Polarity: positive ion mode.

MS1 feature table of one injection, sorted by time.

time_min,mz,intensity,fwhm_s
16.42,688.624,4.6e1,19
16.42,565.503,4.1e1,6
16.42,639.165,3.9e1,4
16.42,556.549,2.9e1,5
16.42,657.563,2.7e1,8
16.42,561.482,2.6e1,6
16.42,627.162,2.6e1,4
16.42,494.437,2.4e1,5
16.42,143.961,2.3e1,5
16.42,584.457,1.8e1,3
16.43,552.506,7.4e1,11
16.43,632.565,6.3e1,6
16.43,625.159,6.2e1,11
16.43,793.504,4.6e1,4
16.43,616.094,4.0e1,7
16.43,718.650,3.7e1,4
16.43,647.574,3.4e1,6
16.43,158.965,2.4e1,13
16.43,102.090,2.4e1,8
16.43,544.442,2.0e1,7
16.43,710.600,1.3e1,5
16.44,614.524,4.7e1,8
16.44,603.514,4.3e1,16
16.44,611.597,3.4e1,7
16.44,704.637,3.3e1,3
16.44,547.453,2.8e1,4
16.44,731.673,1.6e1,3
16.45,552.518,6.2e1,4
16.45,706.652,4.0e1,5
16.45,734.677,2.6e1,5
16.45,701.635,1.9e1,4
16.45,611.456,1.7e1,4
16.45,105.961,1.4e1,8
16.46,590.517,6.9e1,7
16.46,638.175,6.5e1,9
16.46,636.585,6.5e1,15
16.46,626.155,5.4e1,10
16.46,645.556,3.3e1,3
16.46,496.456,2.9e1,4
16.46,528.528,1.9e1,4
16.46,729.667,1.5e1,6
16.46,562.497,5.3e1,4
16.46,593.536,5.3e1,11
16.46,621.560,4.7e1,7
16.46,680.654,4.1e1,5
16.46,615.517,3.9e1,4
16.46,617.521,3.4e1,6
16.46,546.465,3.2e1,22
16.46,535.461,2.3e1,15
16.47,636.596,6.9e1,4
16.47,554.522,6.8e1,10
16.47,813.442,5.9e1,6
16.47,574.498,4.1e1,6
16.47,563.494,3.2e1,10
16.47,589.511,2.9e1,7
16.47,716.644,2.8e1,10
16.47,506.432,1.7e1,4
16.47,495.424,1.6e1,4
16.48,813.453,7.5e1,4
16.48,624.590,5.7e1,4
16.48,616.102,3.0e1,3
16.48,679.631,3.0e1,4
16.48,732.660,2.5e1,4
16.48,215.121,2.2e1,4
16.48,217.103,1.9e1,7
16.49,604.533,7.0e1,41
16.49,622.583,6.8e1,7
16.49,413.249,3.7e1,15
16.49,649.608,3.2e1,4
16.49,558.453,2.3e1,6
16.50,587.482,2.7e1,7
16.50,712.611,2.4e1,4
16.50,490.397,1.5e1,5
16.50,147.930,1.4e1,3
16.51,584.563,2.4e1,4
16.51,523.464,2.0e1,3
16.52,608.565,8.3e1,11
16.52,632.555,7.7e1,8
16.52,646.580,7.2e1,25
16.52,676.622,4.6e1,9
16.52,610.590,4.6e1,6
16.52,510.458,3.3e1,4
16.52,457.287,2.0e1,7
16.52,514.505,1.6e1,4
16.52,662.606,6.9e1,5
16.52,607.551,5.1e1,3
16.53,590.524,6.6e1,5
16.53,158.965,4.3e1,13
16.53,718.655,3.6e1,3
16.53,526.496,3.4e1,6
16.53,565.508,3.4e1,4
16.53,510.470,3.0e1,5
16.53,929.522,1.9e1,3
16.54,660.595,4.8e1,11
16.54,614.507,4.5e1,6
16.54,631.545,3.9e1,4
16.54,637.603,3.0e1,3
16.54,531.403,2.1e1,6
16.54,671.592,2.0e1,6
16.54,705.643,1.9e1,6
16.54,505.423,1.6e1,3
16.55,538.498,7.4e1,15
16.55,650.610,6.0e1,13
16.55,577.505,4.2e1,23
16.55,635.578,3.8e1,12
16.55,647.586,3.3e1,4
16.55,613.484,3.0e1,5
16.55,532.446,3.0e1,2
16.55,720.686,2.2e1,5
16.55,728.637,1.9e1,6
16.56,538.488,6.4e1,7
16.56,607.545,6.1e1,4
16.56,638.609,5.1e1,8
16.56,593.537,5.0e1,5
16.56,602.515,5.0e1,9
16.56,605.530,4.9e1,11
16.56,553.508,3.7e1,7
16.56,724.633,1.8e1,3
16.56,821.471,1.4e1,3
16.57,652.618,4.7e1,9
16.57,601.511,2.9e1,5
16.57,186.152,1.7e1,8
16.57,580.531,7.8e1,5
16.57,554.524,6.1e1,11
16.57,581.530,5.7e1,6
16.57,226.949,4.6e1,13
16.57,588.511,4.3e1,8
16.57,649.572,4.0e1,4
16.57,656.563,3.2e1,9
16.58,702.622,3.3e1,5
16.58,569.546,2.9e1,12
16.58,525.484,2.5e1,10
16.58,103.962,2.3e1,35
16.58,542.533,2.3e1,5
16.58,430.885,1.8e1,7
16.58,681.661,1.7e1,5
16.59,582.544,6.2e1,4
16.59,265.956,4.5e1,11
16.59,619.548,4.5e1,14
16.59,496.454,2.9e1,4
16.59,720.666,2.0e1,9
16.59,136.024,1.6e1,6
16.59,170.096,1.4e1,7
16.60,566.518,8.3e1,4
16.60,692.634,4.5e1,3
16.60,529.370,4.3e1,3
16.60,628.536,4.0e1,3
16.60,551.491,3.6e1,5
16.60,589.506,3.2e1,3
16.60,642.550,3.1e1,2
16.60,430.897,2.3e1,5
16.61,572.476,2.6e1,4
16.61,748.729,1.5e1,6
16.62,618.553,6.4e1,12
16.62,616.528,4.9e1,2
16.62,548.485,3.9e1,10
16.62,600.504,3.0e1,4
16.62,359.217,1.5e1,7
16.63,592.543,7.9e1,11
16.63,510.468,3.8e1,8
16.63,539.497,3.2e1,6
16.63,494.437,2.4e1,4
16.63,304.963,2.1e1,4
16.63,326.872,1.4e1,3
16.63,632.565,5.1e1,6
16.63,574.493,4.4e1,7
16.63,603.519,3.5e1,10
16.63,626.608,1.7e1,3
16.64,596.565,5.8e1,13
16.64,675.610,2.7e1,4
16.65,167.034,4.8e1,4
16.65,623.584,4.2e1,5
16.65,690.637,4.1e1,2
16.65,625.597,2.7e1,5
16.65,487.344,1.4e1,4
16.66,609.568,4.8e1,14
16.67,783.512,5.8e1,3
16.67,601.499,3.2e1,6
16.67,146.983,3.0e1,20
16.67,586.492,3.0e1,6
16.67,677.610,2.7e1,3
16.67,520.224,2.4e1,3
16.67,471.305,2.4e1,4
16.67,506.431,2.0e1,5
16.68,562.498,5.3e1,11
16.68,570.562,2.8e1,6
16.68,589.509,2.5e1,4
16.68,427.272,2.4e1,3
16.68,506.444,2.4e1,5
16.68,519.418,1.9e1,4
16.68,507.429,1.7e1,5
16.68,622.583,6.6e1,3
16.68,576.508,5.8e1,7
16.68,638.609,5.5e1,6
16.68,371.298,5.4e1,3
16.68,616.527,4.6e1,3
16.68,688.628,4.2e1,3
16.68,577.492,3.9e1,3
16.68,182.188,3.1e1,26
16.68,441.280,2.9e1,4
16.68,520.444,2.9e1,5
16.68,659.572,2.4e1,3
16.68,691.628,2.3e1,6
16.68,304.967,2.2e1,4
16.69,648.593,5.7e1,5
16.69,593.534,4.6e1,4
16.69,615.517,3.8e1,5
16.69,700.608,2.6e1,5
16.69,528.497,1.7e1,4
16.70,564.510,7.1e1,28
16.70,580.530,7.0e1,3
16.70,636.591,6.2e1,4
16.70,650.603,5.9e1,6
16.70,548.477,4.5e1,7
16.70,570.538,3.2e1,6
16.70,731.665,1.8e1,6
16.70,484.451,1.8e1,5
16.71,606.546,7.3e1,6
16.71,664.620,5.2e1,11
16.71,550.496,4.7e1,4
16.71,686.596,3.5e1,10
16.71,682.596,2.6e1,4
16.71,621.374,2.5e1,6
16.71,518.425,1.9e1,5
16.71,726.616,1.6e1,5
16.72,594.548,7.9e1,10
16.72,610.575,5.9e1,8
16.72,526.497,4.4e1,12
16.72,645.554,4.0e1,4
16.72,229.139,2.8e1,4
16.72,569.539,2.7e1,5
16.72,684.590,2.4e1,6
16.72,714.599,2.0e1,4
16.73,662.610,5.8e1,13
16.73,574.484,4.2e1,3
16.73,186.149,2.2e1,6
16.73,279.151,2.2e1,2
16.74,596.573,6.3e1,4
16.74,581.538,5.5e1,17
16.74,602.513,4.9e1,4
16.74,589.492,3.6e1,3
16.74,656.568,3.3e1,7
16.74,215.121,3.2e1,13
16.74,675.602,2.4e1,4
16.74,575.383,1.7e1,5
16.74,632.563,6.6e1,4
16.74,600.507,3.8e1,3
16.74,637.598,3.5e1,8
16.74,716.629,3.3e1,4
16.74,471.313,1.7e1,8
16.74,399.282,1.6e1,7
16.74,217.098,1.5e1,6
16.75,633.550,4.5e1,5
16.75,631.561,2.9e1,5
16.75,182.186,2.6e1,3
16.75,670.560,2.5e1,3
16.75,569.415,1.8e1,5
16.75,760.683,1.7e1,6
16.76,566.527,7.1e1,9
16.76,646.585,6.0e1,10
16.76,265.958,5.5e1,5
16.76,273.158,4.2e1,7
16.76,628.535,4.1e1,7
16.76,642.550,3.8e1,3
16.76,567.519,3.6e1,8
16.76,496.446,2.8e1,3
16.76,561.478,2.7e1,6
16.76,556.553,2.0e1,3
16.76,493.425,1.3e1,6
16.77,550.501,5.6e1,5
16.77,576.511,5.5e1,4
16.77,591.517,4.4e1,14
16.77,625.610,4.1e1,4
16.77,510.468,3.6e1,4
16.77,544.445,2.5e1,6
16.78,564.157,5.2e1,6
16.78,545.082,4.6e1,4
16.78,690.620,4.3e1,5
16.78,158.963,3.9e1,7
16.78,603.529,3.0e1,4
16.78,566.146,2.5e1,5
16.79,557.057,6.0e1,4
16.79,644.569,5.7e1,6
16.79,676.605,5.6e1,8
16.79,562.491,5.5e1,10
16.79,579.515,5.2e1,11
16.79,635.578,4.8e1,8
16.79,522.466,3.5e1,9
16.79,730.659,2.8e1,5
16.79,570.563,2.0e1,3
16.79,717.644,1.7e1,3
16.79,545.338,1.5e1,4
16.79,507.418,1.4e1,6
16.79,620.568,7.5e1,8
16.79,624.590,5.1e1,3
16.79,565.152,4.5e1,2
16.79,503.085,2.6e1,4
16.79,149.024,2.4e1,2
16.79,394.284,2.2e1,6
16.79,530.426,2.1e1,5
16.79,821.471,1.6e1,7
16.79,653.528,1.5e1,5
16.80,648.596,6.4e1,5
16.80,552.137,4.8e1,5
16.80,718.652,4.4e1,6
16.80,574.494,4.2e1,6
16.80,623.583,3.5e1,7
16.80,427.270,3.4e1,6
16.80,512.483,3.3e1,21
16.80,508.455,3.2e1,7
16.80,700.612,2.7e1,3
16.80,728.652,1.9e1,8
16.80,186.143,1.4e1,5
16.81,660.586,5.9e1,4
16.81,540.509,4.7e1,17
16.81,672.592,4.4e1,11
16.81,600.496,3.1e1,5
16.81,659.577,2.5e1,5
16.81,582.147,1.4e1,4
16.82,538.499,6.3e1,15
16.82,680.638,4.0e1,6
16.82,617.520,3.7e1,4
16.82,651.597,3.7e1,4
16.82,614.506,3.5e1,5
16.82,587.481,2.9e1,6
16.82,566.159,2.6e1,6
16.82,399.280,2.0e1,5
16.82,484.458,1.7e1,5
16.82,554.386,1.5e1,10
16.83,618.547,6.9e1,8
16.83,565.511,3.9e1,13
16.83,534.457,3.2e1,10
16.83,597.574,3.1e1,4
16.83,584.572,2.8e1,12
16.84,606.557,8.1e1,7
16.84,580.537,7.9e1,10
16.84,548.483,4.6e1,7
16.84,471.301,2.6e1,7
16.85,226.947,5.7e1,10
16.85,678.627,4.6e1,7
16.85,608.567,7.5e1,16
16.85,629.518,3.2e1,4
16.85,537.483,3.1e1,5
16.85,575.493,3.0e1,7
16.85,559.459,2.9e1,10
16.85,518.433,2.0e1,10
16.85,495.425,1.3e1,3
16.86,566.519,7.4e1,16
16.86,650.600,7.2e1,9
16.86,644.559,4.8e1,6
16.86,593.536,4.5e1,9
16.86,621.574,4.5e1,3
16.86,601.502,3.4e1,3
16.86,625.599,3.2e1,4
16.86,498.467,2.2e1,5
16.86,511.466,1.5e1,3
16.86,197.976,1.3e1,6
16.87,634.578,7.6e1,24
16.87,578.526,7.0e1,6
16.87,658.582,4.8e1,8
16.87,674.586,4.7e1,5
16.87,609.560,4.4e1,7
16.87,589.497,3.8e1,7
16.87,598.573,3.1e1,3
16.87,359.221,1.9e1,8
16.88,632.563,8.0e1,8
16.88,622.573,7.5e1,17
16.88,607.549,5.9e1,15
16.88,602.513,5.5e1,4
16.88,393.281,5.2e1,7
16.88,563.490,3.9e1,7
16.88,215.119,3.3e1,5
16.88,696.619,2.6e1,5
16.89,704.631,4.3e1,5
16.89,391.261,3.9e1,6
16.89,549.481,3.4e1,8
16.89,561.472,2.5e1,4
16.89,494.430,2.4e1,7
16.89,430.885,2.3e1,6
16.90,610.571,6.3e1,11
16.90,605.525,4.7e1,10
16.90,665.610,4.5e1,4
16.90,603.519,4.5e1,7
16.90,635.577,4.4e1,4
16.90,522.472,3.4e1,9
16.90,520.442,3.0e1,7
16.90,655.545,2.8e1,6
16.90,511.459,1.7e1,4
16.90,401.911,1.6e1,3
16.90,580.542,7.9e1,9
16.90,554.527,4.7e1,10
16.90,649.593,4.3e1,7
16.90,656.561,4.2e1,7
16.90,692.654,4.1e1,5
16.90,633.561,4.1e1,6
16.90,591.516,3.8e1,6
16.90,394.294,1.5e1,5
16.91,620.561,7.5e1,8
16.91,564.503,6.3e1,8
16.91,265.954,6.0e1,8
